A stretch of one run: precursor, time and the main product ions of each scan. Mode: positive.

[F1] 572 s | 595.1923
peak_mz	108.046	206.112	218.117	289.150	290.146	295.058	301.130	306.144	315.131	321.241	333.289	336.074	353.097	398.956	410.143	429.204	436.129	447.225	464.125	471.172	529.266	579.275
Intensity	31	23	23	26	28	28	22	36	25	21	21	20	33	22	34	24	21	30	100	26	20	21

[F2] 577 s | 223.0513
peak_mz	123.094	163.130	176.156	180.986	190.998	192.995	207.029	208.041	209.012	210.009	215.982
Intensity	15	19	17	11	14	12	24	13	100	17	12

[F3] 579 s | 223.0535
peak_mz	131.082	135.010	138.035	162.100	166.944	167.026	169.030	177.146	191.000	207.000	207.032	209.011	210.009	210.998
Intensity	40	38	26	69	40	32	37	29	100	32	93	73	53	29

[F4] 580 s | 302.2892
peak_mz	95.060	95.086	106.086	107.046	117.073	129.069	135.114	137.059	166.119	185.915	195.172	210.028	225.122	226.052	235.161	236.906	244.260	254.959	255.287	284.295	285.122	286.128
Intensity	29	28	36	19	20	17	21	19	21	19	18	24	20	19	19	30	20	22	19	100	29	22

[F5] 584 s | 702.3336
peak_mz	136.077	173.092	203.106	212.105	247.106	271.139	301.152	320.258	328.156	338.271	339.272	421.298	438.205	449.205	452.713	453.215	456.219	515.221	539.258	540.266	644.012	699.429
Intensity	16	30	15	21	23	19	23	27	14	100	15	28	15	35	20	27	32	17	18	15	19	17

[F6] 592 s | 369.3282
peak_mz	107.086	112.075	125.096	128.070	140.104	154.116	165.165	169.144	181.074	197.170	207.018	219.058	226.195	299.003	304.193	306.103	315.040	322.310	323.306	351.337	352.318	369.334
Intensity	4	5	4	5	7	5	5	7	4	5	5	5	6	8	6	5	8	100	19	33	32	6

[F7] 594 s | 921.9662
peak_mz	139.054	211.088	310.294	368.031	384.161	424.097	449.225	477.910	504.251	506.239	525.146	583.939	608.341	623.186	628.272	629.992	664.864	714.306	714.587	785.227	850.225	906.999
Intensity	76	69	73	85	72	59	83	59	72	66	75	59	59	68	72	61	63	67	62	100	79	59

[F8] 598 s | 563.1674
peak_mz	223.106	271.141	272.145	274.115	318.068	335.082	337.095	354.172	363.081	381.093	398.167	418.126	446.121	447.118	464.128	465.131	466.126	497.235	498.244	517.208	518.214	545.182
Intensity	7	7	4	8	8	7	4	7	8	4	9	11	15	7	100	29	9	5	8	18	5	4

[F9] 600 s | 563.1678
peak_mz	223.102	271.138	277.115	292.127	319.087	335.085	363.081	364.088	381.092	398.170	418.133	420.135	446.116	448.121	464.128	465.127	466.125	485.240	497.232	498.245	517.210	518.216
Intensity	11	12	5	5	5	5	7	5	6	4	5	5	24	4	100	21	8	5	7	4	13	5

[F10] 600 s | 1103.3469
peak_mz	563.197	564.198	565.195
Intensity	100	27	13

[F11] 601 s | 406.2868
peak_mz	137.009	137.049	152.092	155.037	157.016	166.152	171.011	173.006	175.035	204.017	223.168	225.044	263.243	275.145	291.242	292.241	293.112	299.056	306.164	309.251	310.256	318.888
Intensity	10	7	6	6	7	7	17	10	7	8	6	7	15	6	64	17	9	8	8	100	32	8

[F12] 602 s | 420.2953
peak_mz	123.058	152.177	165.099	167.106	175.111	191.118	206.115	210.139	246.062	259.217	277.265	283.126	287.210	299.002	305.226	305.257	306.223	306.257	323.232	323.269	324.273	369.110
Intensity	6	6	7	9	5	7	6	6	5	10	11	12	58	5	14	52	7	17	15	100	21	5

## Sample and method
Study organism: Colostethus panamansis
Instrument: maXis
Extract: ethyl acetate
Medium: R2A broth
Setting: ventral skin
Project: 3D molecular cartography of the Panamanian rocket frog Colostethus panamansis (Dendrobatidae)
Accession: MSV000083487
